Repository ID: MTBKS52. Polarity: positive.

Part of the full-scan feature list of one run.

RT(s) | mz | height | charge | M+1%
522 | 143.961 | 1.4e1 | - | -
522 | 128.955 | 5.5e1 | - | -
522 | 130.012 | 8.1e0 | - | -
522 | 142.973 | 6.8e0 | - | -
523 | 154.995 | 1.9e1 | - | -
523 | 159.964 | 1.1e1 | - | -
523 | 143.967 | 1.3e1 | - | -
523 | 113.020 | 7.1e0 | - | -
523 | 112.089 | 6.1e0 | - | -
524 | 111.523 | 1.4e1 | - | -
525 | 115.966 | 1.8e1 | - | -
525 | 112.520 | 7.7e0 | - | -
525 | 186.958 | 4.1e1 | - | -
525 | 158.004 | 1.1e1 | - | -
526 | 112.021 | 4.0e1 | - | -
527 | 127.966 | 6.1e0 | - | -
527 | 130.008 | 8.1e0 | - | -
527 | 467.246 | 8.1e0 | - | -
528 | 141.961 | 4.3e1 | - | -
529 | 199.984 | 8.1e0 | - | -
529 | 112.957 | 1.6e1 | - | -
530 | 111.985 | 2.0e1 | - | -
530 | 111.523 | 1.7e1 | - | -
530 | 143.965 | 1.7e1 | - | -
530 | 241.872 | 1.5e1 | - | -
532 | 139.994 | 1.9e1 | - | -
533 | 140.997 | 7.1e0 | - | -
533 | 100.016 | 7.1e0 | - | -
534 | 467.243 | 1.4e1 | - | -
535 | 165.984 | 8.1e0 | - | -
536 | 186.956 | 3.9e1 | - | -
536 | 128.955 | 4.4e1 | - | -
536 | 112.963 | 1.8e1 | - | -
537 | 141.962 | 4.3e1 | - | -
537 | 158.004 | 1.5e1 | - | -
537 | 145.932 | 1.3e1 | - | -
537 | 130.971 | 5.3e1 | - | -
537 | 467.251 | 1.4e1 | - | -
538 | 110.023 | 2.4e1 | - | -
538 | 126.961 | 7.1e0 | - | -
538 | 154.990 | 1.4e1 | - | -
539 | 171.994 | 1.4e1 | - | -
539 | 113.019 | 6.6e0 | - | -
539 | 100.019 | 6.5e0 | - | -
539 | 101.081 | 5.5e0 | - | -
539 | 110.521 | 6.6e0 | - | -
540 | 169.973 | 1.5e1 | - | -
540 | 143.961 | 1.5e1 | - | -
540 | 117.937 | 1.1e1 | - | -
541 | 128.955 | 4.4e1 | - | -
541 | 139.992 | 1.9e1 | - | -
541 | 159.963 | 1.3e1 | - | -
542 | 117.967 | 8.4e0 | - | -
542 | 100.512 | 2.1e1 | - | -
543 | 112.960 | 1.4e1 | - | -
543 | 487.223 | 9.1e0 | - | -
543 | 130.970 | 4.7e1 | - | -
544 | 434.220 | 2.3e1 | - | -
544 | 165.986 | 1.0e1 | - | -
544 | 419.202 | 3.8e1 | - | -
544 | 140.999 | 9.1e0 | - | -
544 | 137.991 | 8.1e0 | - | -
544 | 112.519 | 7.6e0 | - | -
544 | 539.195 | 6.1e0 | - | -
545 | 419.194 | 3.0e1 | - | -
545 | 486.071 | 2.2e1 | - | -
545 | 369.145 | 2.1e1 | - | -
546 | 411.136 | 1.4e1 | - | -
546 | 489.066 | 1.3e1 | - | -
546 | 122.071 | 9.1e0 | - | -
546 | 121.067 | 4.6e1 | - | -
546 | 474.220 | 4.0e1 | - | -
547 | 377.116 | 7.1e0 | - | -
547 | 102.092 | 6.1e0 | - | -
547 | 425.105 | 2.4e1 | - | -
548 | 158.006 | 1.2e1 | - | -
549 | 114.973 | 1.1e1 | - | -
549 | 102.036 | 7.1e0 | - | -
549 | 159.965 | 1.6e1 | - | -
549 | 169.975 | 1.4e1 | - | -
551 | 795.265 | 4.3e1 | - | -
551 | 474.219 | 4.2e1 | 1 | 31
551 | 425.112 | 2.4e1 | - | -
551 | 369.157 | 1.8e1 | - | -
551 | 486.057 | 1.8e1 | - | -
551 | 156.974 | 1.7e1 | - | -
551 | 404.187 | 5.1e1 | - | -
551 | 153.984 | 6.1e0 | - | -
552 | 466.189 | 3.9e1 | - | -
552 | 323.025 | 7.1e0 | - | -
553 | 102.091 | 7.0e0 | - | -
554 | 186.957 | 4.2e1 | - | -
554 | 113.019 | 8.5e0 | - | -
554 | 236.936 | 8.1e0 | - | -
554 | 142.965 | 6.1e0 | - | -
555 | 128.953 | 4.7e1 | - | -
555 | 145.932 | 1.2e1 | - | -
556 | 158.002 | 1.2e1 | - | -
556 | 126.961 | 7.4e0 | - | -
556 | 100.016 | 5.7e0 | - | -
557 | 102.022 | 1.0e1 | - | -
558 | 111.984 | 1.5e1 | - | -
559 | 111.526 | 1.2e1 | - | -
559 | 417.223 | 8.1e0 | - | -
559 | 101.082 | 6.1e0 | - | -
560 | 112.524 | 1.3e1 | - | -
560 | 159.962 | 1.1e1 | - | -
560 | 282.902 | 8.1e0 | - | -
560 | 141.963 | 4.2e1 | - | -
560 | 387.160 | 1.9e1 | - | -
560 | 179.104 | 8.1e0 | - | -
560 | 130.010 | 7.1e0 | - | -
562 | 313.265 | 6.1e0 | - | -
562 | 184.985 | 1.6e1 | - | -
562 | 258.868 | 1.3e1 | - | -
563 | 143.964 | 2.2e1 | - | -
563 | 117.964 | 1.2e1 | - | -
564 | 241.881 | 1.2e1 | - | -
565 | 137.979 | 9.1e0 | - | -
566 | 112.519 | 1.3e1 | - | -
566 | 139.027 | 8.1e0 | - | -
567 | 111.989 | 2.5e1 | - | -
567 | 432.224 | 1.1e1 | - | -
567 | 110.022 | 2.8e1 | - | -
568 | 258.885 | 1.2e1 | - | -
568 | 112.962 | 1.7e1 | - | -
568 | 117.960 | 1.2e1 | - | -
569 | 156.983 | 1.4e1 | - | -
569 | 158.009 | 1.2e1 | - | -
569 | 110.524 | 6.8e0 | - | -
570 | 100.513 | 2.5e1 | - | -
571 | 184.981 | 1.5e1 | - | -
572 | 157.999 | 1.3e1 | - | -
572 | 154.989 | 1.6e1 | - | -
572 | 182.987 | 1.0e1 | - | -
572 | 102.091 | 9.1e0 | - | -
573 | 143.957 | 1.7e1 | - | -
574 | 169.981 | 1.8e1 | - | -
574 | 111.988 | 1.9e1 | - | -
575 | 112.522 | 1.0e1 | - | -
575 | 156.963 | 9.0e0 | - | -
575 | 102.035 | 7.1e0 | - | -
575 | 130.005 | 6.1e0 | - | -
575 | 223.972 | 6.1e0 | - | -
577 | 112.520 | 1.0e1 | - | -
578 | 115.972 | 2.3e1 | - | -
578 | 112.960 | 1.4e1 | - | -
578 | 117.941 | 8.1e0 | - | -
579 | 243.871 | 9.1e0 | - | -
579 | 130.971 | 4.8e1 | - | -
579 | 111.987 | 2.0e1 | - | -
579 | 130.004 | 7.1e0 | - | -
579 | 145.962 | 7.1e0 | - | -
579 | 364.118 | 6.1e0 | - | -
581 | 113.021 | 7.6e0 | - | -
581 | 113.015 | 1.1e1 | - | -
583 | 186.959 | 3.9e1 | - | -
583 | 141.961 | 4.3e1 | - | -
583 | 184.985 | 1.5e1 | - | -
585 | 241.881 | 1.5e1 | - | -
586 | 243.881 | 7.1e0 | - | -
587 | 169.978 | 1.5e1 | - | -
587 | 101.079 | 6.1e0 | - | -
587 | 115.969 | 2.1e1 | - | -
587 | 1179.272 | 1.2e1 | - | -
588 | 145.933 | 8.2e0 | - | -
588 | 182.980 | 1.5e1 | - | -
588 | 954.201 | 7.1e0 | - | -
588 | 137.971 | 6.7e0 | - | -
589 | 139.991 | 2.1e1 | - | -
589 | 100.019 | 7.1e0 | - | -
590 | 141.963 | 5.4e1 | - | -
590 | 130.008 | 7.3e0 | - | -
590 | 1191.275 | 6.8e0 | - | -
590 | 1179.774 | 1.1e1 | - | -
590 | 171.993 | 9.1e0 | - | -
591 | 944.025 | 7.1e0 | - | -
592 | 128.956 | 3.7e1 | - | -
592 | 112.091 | 6.1e0 | - | -
593 | 100.511 | 1.6e1 | - | -
593 | 158.001 | 1.2e1 | - | -
594 | 111.984 | 1.7e1 | - | -
594 | 169.976 | 1.2e1 | - | -
596 | 183.081 | 2.1e1 | - | -
596 | 127.969 | 8.1e0 | - | -
598 | 186.958 | 4.6e1 | - | -
598 | 139.992 | 2.8e1 | - | -
598 | 143.966 | 1.8e1 | - | -
598 | 114.972 | 1.0e1 | - | -
598 | 171.995 | 7.1e0 | - | -
599 | 112.970 | 9.1e0 | - | -
600 | 111.524 | 1.9e1 | - | -
600 | 201.000 | 5.8e0 | - | -
601 | 111.528 | 1.6e1 | - | -
602 | 128.952 | 3.8e1 | - | -
602 | 100.513 | 2.3e1 | - | -
602 | 387.174 | 1.1e1 | - | -
603 | 115.968 | 2.5e1 | - | -
603 | 184.983 | 1.9e1 | - | -
603 | 154.990 | 1.8e1 | - | -
